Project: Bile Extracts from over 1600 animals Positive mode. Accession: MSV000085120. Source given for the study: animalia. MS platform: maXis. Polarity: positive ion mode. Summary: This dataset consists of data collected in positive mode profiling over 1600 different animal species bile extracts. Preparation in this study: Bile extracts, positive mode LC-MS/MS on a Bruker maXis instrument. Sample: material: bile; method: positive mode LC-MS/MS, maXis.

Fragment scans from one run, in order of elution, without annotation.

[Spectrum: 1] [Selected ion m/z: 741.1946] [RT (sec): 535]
m/z       RA
167.0559  72
225.0409  24
239.0950  58
299.0625  100
300.0642  19
344.9820  30
359.0245  58
360.0300  17
415.0406  19
739.5151  17

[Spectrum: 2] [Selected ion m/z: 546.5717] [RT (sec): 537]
m/z       RA
184.8775  3
233.1130  11
252.8728  2
490.5412  19
491.5279  10
543.4087  3
544.2631  8
544.4952  2
544.5411  2
546.5722  100

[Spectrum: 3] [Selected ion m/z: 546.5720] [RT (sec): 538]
m/z       RA
158.9647  4
184.8930  3
233.1084  5
252.2664  3
490.5239  23
491.5252  12
543.5821  3
544.2729  11
544.5765  4
546.5673  100

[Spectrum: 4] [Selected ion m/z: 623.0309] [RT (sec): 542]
m/z       RA
311.2935  19
331.9344  17
351.9584  24
393.9712  17
455.9833  23
475.9923  19
477.9883  39
540.0084  100
541.0041  15
558.0207  34

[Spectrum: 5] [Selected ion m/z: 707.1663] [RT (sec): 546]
m/z       RA
164.9209  4
167.0564  4
184.0777  6
200.9545  9
336.2985  5
364.3289  8
592.5553  9
703.4819  6
705.5801  3
707.1683  100

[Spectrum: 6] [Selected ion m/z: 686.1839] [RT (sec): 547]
m/z       RA
167.0566  22
223.0609  63
224.0580  16
225.0423  36
285.0055  20
299.0609  100
300.0644  26
301.0521  16
355.0741  56
356.0717  15

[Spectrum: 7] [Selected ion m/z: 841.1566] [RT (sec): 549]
m/z       RA
142.9355  5
164.9101  4
184.0717  9
226.9494  4
232.8859  4
837.5818  45
838.5817  37
839.4847  5
839.5992  13
841.1467  100

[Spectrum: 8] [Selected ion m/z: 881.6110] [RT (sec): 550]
m/z       RA
107.0860  10
164.9173  8
167.0546  8
168.0523  7
239.0930  12
285.0134  12
335.2078  6
813.5322  8
879.7773  7
881.6099  100

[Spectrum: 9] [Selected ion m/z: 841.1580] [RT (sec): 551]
m/z       RA
223.0401  3
239.0885  3
299.0511  3
356.0752  3
837.5699  34
838.1722  4
838.3924  4
838.5706  39
839.5850  19
841.1550  100

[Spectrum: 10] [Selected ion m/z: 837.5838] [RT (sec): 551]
m/z       RA
167.0539  6
184.0688  5
226.9496  8
239.0915  6
299.0614  5
355.0591  5
359.0320  8
475.0008  7
563.0684  5
837.5822  100

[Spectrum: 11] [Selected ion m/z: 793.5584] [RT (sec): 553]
m/z       RA
164.0059  3
184.0762  4
365.3170  5
383.3326  6
407.3304  12
408.3257  6
425.3053  4
425.3392  8
791.5168  3
793.5610  100

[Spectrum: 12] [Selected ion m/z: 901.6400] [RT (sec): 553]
m/z       RA
99.0749   7
200.9538  6
221.0835  5
359.2733  5
410.2494  6
767.4766  5
841.1599  6
842.1486  8
901.6440  100

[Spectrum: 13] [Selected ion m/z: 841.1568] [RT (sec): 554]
m/z       RA
149.0463  1
158.9635  1
162.0542  1
167.0566  1
226.9477  2
837.5817  4
838.5036  2
838.5867  7
839.5870  2
841.1594  100

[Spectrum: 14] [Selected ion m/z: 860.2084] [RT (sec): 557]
m/z       RA
856.2123  48
857.2082  100
857.5486  4
857.6238  17
858.0707  6
858.2064  83
858.6058  10
860.1957  23

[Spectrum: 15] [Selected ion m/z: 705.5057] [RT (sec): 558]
m/z       RA
158.9695  2
184.0618  2
216.9226  1
226.9506  11
349.1705  1
636.4390  2
636.5129  2
703.4968  1
703.6354  1
705.5043  100

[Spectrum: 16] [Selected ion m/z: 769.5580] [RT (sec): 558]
m/z       RA
158.9614  3
226.9503  9
232.9028  2
330.2895  2
560.4935  2
627.5059  2
766.1417  3
767.0953  3
767.1633  6
769.5573  100

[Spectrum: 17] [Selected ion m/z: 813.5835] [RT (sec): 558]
m/z       RA
149.0422  7
184.0696  15
200.9516  9
226.9527  13
239.0807  7
270.9751  7
299.0634  9
355.0739  14
359.0326  9
813.5875  100

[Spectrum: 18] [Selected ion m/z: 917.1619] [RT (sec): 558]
m/z       RA
146.9791  10
158.9724  13
216.9277  14
226.9422  15
232.9105  15
846.4822  10
915.1633  99
915.5460  11
915.6581  20
917.1690  100

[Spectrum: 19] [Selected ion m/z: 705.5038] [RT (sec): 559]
m/z       RA
158.9633  4
200.9485  5
226.9480  11
560.4827  5
561.5020  4
562.5165  4
569.3625  9
570.3690  7
703.5049  4
705.5062  100

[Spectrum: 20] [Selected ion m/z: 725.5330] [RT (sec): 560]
m/z       RA
154.0529  1
200.9484  1
560.4004  2
560.4971  11
561.4607  2
561.5038  2
685.4485  3
686.4276  2
722.5410  1
725.5289  100

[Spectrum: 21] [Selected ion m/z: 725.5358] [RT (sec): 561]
m/z       RA
216.9259  1
560.4979  10
561.5042  2
586.5164  4
587.4670  1
587.5214  2
599.3476  2
685.3915  2
685.4325  3
725.5335  100

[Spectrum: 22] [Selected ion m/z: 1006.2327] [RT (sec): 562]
m/z       RA
158.9616  4
223.0632  5
224.0274  4
225.0589  5
226.9519  9
336.9299  5
355.0676  5
357.0659  4
560.5017  5
1006.2373 100

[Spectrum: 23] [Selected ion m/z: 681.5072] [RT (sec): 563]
m/z       RA
309.2823  1
342.2010  1
375.2476  1
401.2434  1
544.2713  1
555.3443  1
560.4995  3
679.4960  1
679.5498  1
681.5068  100

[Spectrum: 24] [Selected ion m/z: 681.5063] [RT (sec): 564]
m/z       RA
145.0729  1
223.0708  1
226.9511  1
560.4794  1
561.4844  1
678.5421  1
679.4965  1
681.5060  100

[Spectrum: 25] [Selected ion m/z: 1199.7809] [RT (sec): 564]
m/z       RA
261.1713  2
355.0669  4
356.0778  2
429.0723  2
619.3087  2
729.2808  2
731.4216  2
1197.6758 3
1197.7670 6
1199.7798 100

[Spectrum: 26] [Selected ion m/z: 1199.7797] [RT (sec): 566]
m/z       RA
226.9471  4
299.0665  3
923.5894  3
1199.7810 100

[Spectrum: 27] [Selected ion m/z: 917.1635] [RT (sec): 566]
m/z       RA
200.9531  9
218.9291  11
259.2484  8
283.2631  23
285.2721  9
846.4416  8
846.4971  23
915.0680  18
915.1721  81
917.1741  100

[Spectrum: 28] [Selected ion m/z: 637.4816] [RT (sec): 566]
m/z       RA
137.1076  3
158.9612  7
161.0212  3
166.0735  3
203.1675  3
226.9519  20
512.3423  3
635.4664  3
635.5607  3
637.4808  100

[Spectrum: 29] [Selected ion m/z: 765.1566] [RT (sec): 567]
m/z       RA
158.9642  5
223.0639  11
226.9462  6
299.0614  8
300.0609  6
301.0527  6
355.0645  9
356.0686  7
357.0701  11
765.1547  100

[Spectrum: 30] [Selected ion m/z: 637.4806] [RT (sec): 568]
m/z       RA
158.9658  20
159.9721  10
226.9141  6
226.9527  28
273.2193  5
294.9348  7
378.3087  5
379.2204  6
634.4443  6
637.4831  100

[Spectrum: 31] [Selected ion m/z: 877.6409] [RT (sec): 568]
m/z       RA
158.9629  16
200.9511  5
226.9488  24
336.9129  6
419.2528  6
672.6322  8
811.4989  5
813.5028  5
875.1934  6
877.6423  100

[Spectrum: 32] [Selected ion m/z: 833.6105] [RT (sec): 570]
m/z       RA
146.9812  6
158.9634  14
226.9505  40
227.9533  5
239.1000  8
355.0607  5
765.1560  14
766.1613  13
767.1362  7
833.6086  100

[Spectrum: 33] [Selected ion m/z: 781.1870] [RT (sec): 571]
m/z       RA
167.0532  3
184.0735  8
216.9241  2
240.0799  2
283.2534  1
352.8843  1
777.5529  3
778.5438  4
779.5618  2
781.1852  100

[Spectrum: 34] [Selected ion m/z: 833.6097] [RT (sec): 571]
m/z       RA
158.9655  38
167.0552  8
200.9493  9
226.9529  45
294.9337  7
560.4817  8
765.1385  13
766.1650  10
767.1678  11
833.6052  100

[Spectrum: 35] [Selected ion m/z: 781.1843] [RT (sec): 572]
m/z       RA
184.0740  13
226.9472  5
239.0940  6
283.2617  3
325.2101  2
420.9860  3
777.5678  6
778.5573  4
779.5656  4
781.1838  100

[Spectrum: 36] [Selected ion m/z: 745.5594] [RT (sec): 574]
m/z       RA
167.0537  4
200.9516  7
225.0412  3
226.9483  3
239.0963  6
300.0547  3
301.0539  3
359.0186  3
743.5707  3
745.5587  100

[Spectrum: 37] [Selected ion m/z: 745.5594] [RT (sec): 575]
m/z       RA
158.9653  3
167.0554  4
168.0609  3
200.9498  16
226.9514  4
241.0889  3
270.9748  4
673.6319  4
674.6223  3
745.5579  100

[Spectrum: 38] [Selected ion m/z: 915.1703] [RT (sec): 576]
m/z       RA
158.9653  18
167.0574  8
200.9541  11
226.9495  22
270.9782  5
294.9342  5
299.0444  5
542.2549  7
778.6260  6
915.1728  100

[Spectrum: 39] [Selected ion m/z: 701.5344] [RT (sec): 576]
m/z       RA
158.9652  5
177.0621  2
226.9514  20
356.0691  2
562.4996  2
563.5151  2
574.5109  2
699.4614  2
699.5071  2
701.5341  100

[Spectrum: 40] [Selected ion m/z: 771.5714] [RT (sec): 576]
m/z       RA
135.0027  4
158.9586  2
200.9546  3
226.9086  3
226.9502  26
362.9279  4
768.1473  17
769.0634  4
769.1484  19
771.5720  100

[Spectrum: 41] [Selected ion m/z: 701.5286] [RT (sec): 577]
m/z       RA
158.9622  10
200.9485  2
216.9256  2
226.9098  3
226.9500  19
294.9446  2
362.9221  2
562.4508  1
562.5146  4
701.5312  100

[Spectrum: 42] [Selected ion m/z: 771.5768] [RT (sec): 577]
m/z       RA
158.9513  5
226.9514  40
362.9137  4
430.9190  4
767.1368  5
768.0483  4
768.1392  15
769.1417  22
769.5895  4
771.5739  100

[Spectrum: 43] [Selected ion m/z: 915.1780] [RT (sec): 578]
m/z       RA
147.0636  5
216.9265  6
226.9516  18
355.0712  4
359.0217  4
362.9287  5
749.4360  4
846.5145  6
911.6731  4
915.1758  100

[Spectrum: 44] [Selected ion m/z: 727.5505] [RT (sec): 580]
m/z       RA
135.0032  2
218.9235  2
226.9553  3
336.9200  2
673.6413  2
685.4329  8
686.4384  2
725.3546  2
725.5328  2
727.5463  100

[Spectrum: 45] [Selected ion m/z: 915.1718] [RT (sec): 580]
m/z       RA
176.0705  2
200.9521  4
216.9236  2
226.9457  7
239.0945  3
336.9241  3
355.0306  3
355.0693  2
846.4412  2
915.1755  100

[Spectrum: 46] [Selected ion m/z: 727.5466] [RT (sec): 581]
m/z       RA
158.9619  5
216.9172  5
218.9208  3
226.9473  12
661.5505  4
672.6374  3
685.4337  13
686.4468  5
725.5359  6
727.5471  100

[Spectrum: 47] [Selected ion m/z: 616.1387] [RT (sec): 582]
m/z       RA
239.0927  6
240.0951  5
241.0907  5
287.0061  6
301.0549  7
356.0672  6
357.0673  11
358.0649  6
613.4771  7
616.1373  100

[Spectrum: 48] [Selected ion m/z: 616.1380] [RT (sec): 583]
m/z       RA
167.0544  11
239.0941  7
287.0027  7
301.0561  11
356.0701  8
357.0665  14
358.0645  9
613.4781  26
614.4880  12
616.1382  100

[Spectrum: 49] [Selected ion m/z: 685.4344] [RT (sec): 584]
m/z       RA
683.5170  7
685.4333  100

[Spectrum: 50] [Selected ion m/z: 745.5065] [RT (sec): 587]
m/z       RA
200.9473  26
223.0641  9
336.9189  10
544.2512  9
551.3130  11
673.6288  8
685.4308  100
686.4369  45
741.5283  13
742.5596  12

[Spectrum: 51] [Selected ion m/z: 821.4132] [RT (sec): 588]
m/z       RA
226.9483  4
685.4337  100
686.4392  40
687.4389  11
726.4500  4

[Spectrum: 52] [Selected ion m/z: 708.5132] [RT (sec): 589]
m/z       RA
200.9584  16
439.2069  23
495.2655  71
496.2620  20
551.2418  17
551.3282  100
552.3340  43
607.3894  46
608.3901  30
663.4483  18

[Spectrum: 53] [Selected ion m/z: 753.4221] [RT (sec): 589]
m/z       RA
226.9512  7
244.9894  6
495.2673  5
607.3869  6
685.2820  9
685.4365  100
686.3509  7
686.4446  42
687.4286  15

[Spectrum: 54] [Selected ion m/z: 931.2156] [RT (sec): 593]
m/z       RA
158.9639  22
226.9516  100
227.9600  6
294.9359  8
588.5353  11
929.2128  23
931.2206  40

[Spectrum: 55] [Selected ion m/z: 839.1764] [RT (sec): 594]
m/z       RA
223.0655  6
225.0480  9
226.9519  29
294.9380  6
299.0591  12
301.0625  7
355.0682  7
356.0658  10
430.9142  11
839.1747  100

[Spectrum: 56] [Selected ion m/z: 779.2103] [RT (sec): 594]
m/z       RA
200.9436  3
216.9200  3
226.9526  3
300.0629  3
355.0632  6
356.0468  3
357.0712  5
359.0217  3
588.5428  3
779.2041  100

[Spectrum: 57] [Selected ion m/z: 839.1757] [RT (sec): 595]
m/z       RA
226.9503  16
285.0099  4
299.0591  7
300.0587  6
355.0630  5
356.0737  5
357.0606  4
359.0313  4
373.0991  4
839.1747  100

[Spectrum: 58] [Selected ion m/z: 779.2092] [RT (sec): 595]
m/z       RA
184.0738  6
216.9221  10
223.0549  6
226.9507  10
300.0735  7
301.0553  9
355.0743  9
356.0773  7
357.0633  12
779.2123  100

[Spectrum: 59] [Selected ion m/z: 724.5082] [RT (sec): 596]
m/z       RA
588.5326  15
589.5347  7
685.4345  100
686.4386  39
687.4455  4

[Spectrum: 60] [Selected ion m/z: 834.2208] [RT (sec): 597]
m/z       RA
223.0649  48
225.0408  21
226.9522  25
285.0104  23
299.0598  54
355.0649  100
356.0689  42
359.0241  23
373.0839  21
429.0821  22

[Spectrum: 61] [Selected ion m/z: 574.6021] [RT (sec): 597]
m/z       RA
200.9529  11
312.2499  5
368.9754  5
382.3457  5
383.3478  7
518.5677  20
519.5730  8
572.5278  5
572.5869  9
574.6006  100

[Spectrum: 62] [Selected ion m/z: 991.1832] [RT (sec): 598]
m/z       RA
216.9213  11
226.9532  20
352.8805  8
354.8842  7
919.7021  10
919.7517  8
920.7230  13
987.2269  7
989.1935  58
991.1695  100

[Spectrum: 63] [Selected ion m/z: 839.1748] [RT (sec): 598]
m/z       RA
223.0621  4
226.9520  7
299.0606  7
300.0620  4
301.0579  4
355.0696  6
356.0690  6
357.0695  5
373.0835  2
839.1729  100

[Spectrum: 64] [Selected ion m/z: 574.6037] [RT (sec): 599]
m/z       RA
134.9973  10
200.9468  7
216.9802  4
217.0818  5
281.2980  6
308.3004  4
383.3534  10
518.5715  16
572.5361  8
574.5981  100

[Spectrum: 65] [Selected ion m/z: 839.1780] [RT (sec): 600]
m/z       RA
223.0645  2
225.0442  3
226.9520  5
285.0091  2
299.0588  5
300.0598  3
355.0662  5
356.0707  4
357.0716  5
839.1769  100

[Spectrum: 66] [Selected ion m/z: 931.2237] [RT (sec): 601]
m/z       RA
158.9627  24
216.9198  14
226.9145  14
226.9489  33
243.9408  6
420.8834  9
453.1167  7
929.1044  11
929.2205  78
931.2281  100

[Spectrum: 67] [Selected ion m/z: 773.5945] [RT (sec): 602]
m/z       RA
111.0378  7
158.9664  31
200.9564  12
226.9508  89
227.9518  12
299.0496  10
355.0715  8
359.0298  9
362.9190  21
773.5953  100

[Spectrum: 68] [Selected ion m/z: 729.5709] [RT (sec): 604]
m/z       RA
664.5785  6
685.3181  10
685.4393  100
686.3439  12
686.4394  67
687.4476  18
688.4491  5
727.5662  4
729.5644  59

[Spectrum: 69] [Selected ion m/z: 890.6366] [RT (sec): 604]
m/z       RA
158.9651  19
164.9197  12
216.9228  10
226.9531  27
822.4837  17
822.6452  100
823.5023  13
823.6495  72
824.6633  30
825.6857  8

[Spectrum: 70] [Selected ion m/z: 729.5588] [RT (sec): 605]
m/z       RA
664.5755  9
685.4368  100
686.4405  52
687.4327  15
729.5643  66

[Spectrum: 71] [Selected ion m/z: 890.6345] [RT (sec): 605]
m/z       RA
158.9652  27
226.9495  23
317.2091  6
542.2634  9
822.4847  25
822.6416  100
823.5159  8
823.6553  49
824.3257  7
824.6366  24

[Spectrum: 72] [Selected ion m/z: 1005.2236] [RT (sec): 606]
m/z       RA
226.9531  7
357.0678  4
1003.2531 100

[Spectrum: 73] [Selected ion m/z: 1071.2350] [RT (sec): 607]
m/z       RA
467.1058  27
507.0908  35
508.0917  20
541.1174  100
542.1202  55
543.1178  37
615.1364  33
1003.2462 49
1004.2568 37
1005.2398 35

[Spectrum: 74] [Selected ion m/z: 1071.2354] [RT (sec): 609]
m/z       RA
226.9533  27
507.0864  38
541.1196  100
542.1171  23
543.1174  33
615.1407  23
1003.2586 50
1004.1938 22
1004.2452 33
1005.2424 26

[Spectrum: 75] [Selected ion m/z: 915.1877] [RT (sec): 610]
m/z       RA
225.0463  7
226.9516  20
317.1839  6
317.2122  14
336.8932  7
380.9497  6
506.9163  9
639.4962  7
913.1844  78
915.1869  100

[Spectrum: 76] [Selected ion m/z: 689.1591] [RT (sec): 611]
m/z       RA
167.0541  5
225.0417  4
239.0932  8
355.0706  5
357.0662  5
359.0277  8
360.0266  7
361.0247  12
431.0866  5
689.1575  100

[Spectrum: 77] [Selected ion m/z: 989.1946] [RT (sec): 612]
m/z       RA
158.9690  8
216.9263  9
218.9203  8
226.9503  29
782.5592  6
854.5051  6
854.6744  19
855.6647  6
987.2338  11
989.1896  100

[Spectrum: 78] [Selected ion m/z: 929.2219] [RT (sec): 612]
m/z       RA
137.0025  7
158.9385  9
158.9619  20
216.9193  11
226.9528  89
227.9499  9
294.9307  8
420.8994  10
927.2204  6
929.2294  100

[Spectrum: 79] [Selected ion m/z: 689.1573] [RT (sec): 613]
m/z       RA
167.0542  5
225.0434  6
239.0929  6
240.0927  3
357.0671  4
359.0266  8
360.0270  6
361.0244  10
431.0842  5
689.1566  100

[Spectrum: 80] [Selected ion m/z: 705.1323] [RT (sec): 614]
m/z       RA
158.9651  47
162.0491  4
162.9967  4
206.8889  9
226.9510  100
228.9515  5
294.9345  9
362.9303  15
705.1304  14

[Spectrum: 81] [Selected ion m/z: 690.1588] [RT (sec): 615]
m/z       RA
167.0553  5
225.0422  3
227.0420  3
239.0926  6
241.0906  4
359.0309  5
360.0226  4
361.0252  9
362.0267  5
690.1566  100

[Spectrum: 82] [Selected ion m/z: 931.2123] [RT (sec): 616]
m/z       RA
158.9550  7
216.9175  14
226.9143  8
226.9542  36
294.9385  7
420.8900  10
806.6046  8
929.0893  27
929.1890  88
931.2170  100

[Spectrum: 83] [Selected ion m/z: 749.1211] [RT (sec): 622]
m/z       RA
134.9990  7
216.9246  4
226.9496  12
270.9684  10
678.5189  4
678.5996  19
679.5179  3
679.5873  4
745.5892  4
749.1228  100

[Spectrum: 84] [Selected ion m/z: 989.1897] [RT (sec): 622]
m/z       RA
216.9271  9
218.9218  6
226.9516  22
239.0993  7
294.9376  6
608.9922  6
854.4969  5
919.7370  8
986.2615  7
989.1910  100

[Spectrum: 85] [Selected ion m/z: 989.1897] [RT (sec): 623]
m/z       RA
167.0586  4
221.0699  5
226.9523  9
239.0937  4
430.9058  5
596.9063  4
612.9219  4
854.4968  4
854.6707  6
989.1979  100

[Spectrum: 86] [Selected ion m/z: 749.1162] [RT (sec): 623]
m/z       RA
135.0017  13
226.9440  11
270.9762  21
678.5925  58
679.4476  7
679.6074  17
680.6170  9
681.6170  10
745.5703  6
749.1201  100

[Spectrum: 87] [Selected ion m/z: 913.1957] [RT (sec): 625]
m/z       RA
226.9497  11
285.0038  7
299.0306  6
299.0576  7
355.0612  8
356.0662  9
357.0672  9
373.0813  6
679.5848  7
913.1981  100

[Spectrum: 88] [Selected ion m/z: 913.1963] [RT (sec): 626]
m/z       RA
226.9490  15
299.0495  7
355.0714  7
356.0703  14
357.0703  9
359.0330  11
361.0307  12
371.1001  6
678.5991  10
913.1946  100

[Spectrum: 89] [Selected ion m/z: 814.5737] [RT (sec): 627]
m/z       RA
200.9514  8
226.9497  13
264.2612  6
270.9692  8
336.8731  4
336.9235  10
404.9180  6
678.5966  100
679.6015  28
680.5907  5

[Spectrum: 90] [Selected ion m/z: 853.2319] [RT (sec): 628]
m/z       RA
158.9655  5
226.9514  8
274.8808  5
299.0562  7
355.0663  11
356.0641  5
357.0669  8
360.0272  6
373.0985  6
853.2327  100

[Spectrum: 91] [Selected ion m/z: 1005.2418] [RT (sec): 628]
m/z       RA
158.9637  18
216.9250  8
226.9541  71
362.9244  12
430.9204  11
868.6515  9
868.6975  10
869.6497  7
1003.2513 100
1005.2512 78

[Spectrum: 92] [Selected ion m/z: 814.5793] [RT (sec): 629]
m/z       RA
149.0464  6
200.9530  8
226.9490  10
264.2675  12
270.9795  10
678.4671  7
678.5164  16
678.6021  100
679.5993  43
680.5919  10

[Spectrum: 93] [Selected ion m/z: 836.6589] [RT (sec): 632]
m/z       RA
158.9617  13
226.9523  100
270.9768  7
294.9377  10
297.0602  5
362.9213  25
430.8981  10
498.9066  8
616.5717  5
836.6625  66

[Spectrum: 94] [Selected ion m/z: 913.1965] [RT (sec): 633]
m/z       RA
223.0606  5
226.9542  4
299.0626  7
355.0647  7
356.0682  4
357.0668  4
359.0234  6
371.1008  4
373.0823  3
913.1955  100

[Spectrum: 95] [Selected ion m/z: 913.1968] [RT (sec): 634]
m/z       RA
226.9549  5
299.0609  5
300.0637  3
301.0551  3
355.0668  8
356.0690  7
357.0638  5
359.0312  3
373.0921  5
913.1946  100

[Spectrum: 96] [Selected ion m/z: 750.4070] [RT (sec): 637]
m/z       RA
226.9471  20
616.5648  47
617.5816  17
679.5541  12
679.6097  10
709.1899  11
709.3815  100
710.3850  39
711.2873  12
711.3792  49

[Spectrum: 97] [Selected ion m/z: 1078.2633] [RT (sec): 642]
m/z       RA
226.9513  9
300.0587  5
355.0658  7
356.0694  8
357.0664  7
359.0282  5
371.0982  5
373.0881  4
374.0917  4
1078.2699 100

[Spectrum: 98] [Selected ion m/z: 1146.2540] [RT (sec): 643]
m/z       RA
467.1034  28
541.1207  100
542.1210  59
543.1157  43
581.1093  46
615.1321  37
1077.2701 48
1078.2819 43
1079.2582 30
1080.2689 31

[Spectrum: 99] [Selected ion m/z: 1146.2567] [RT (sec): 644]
m/z       RA
467.0941  30
541.1218  100
542.1234  52
543.1145  26
581.1025  37
582.1133  33
615.1315  27
1077.2698 42
1078.2617 46
1079.2599 51

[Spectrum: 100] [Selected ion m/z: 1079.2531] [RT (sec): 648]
m/z       RA
135.0224  14
158.9692  9
216.9206  8
226.9356  11
226.9574  23
362.9272  7
430.9121  10
447.8996  6
1077.2626 68
1079.2653 100
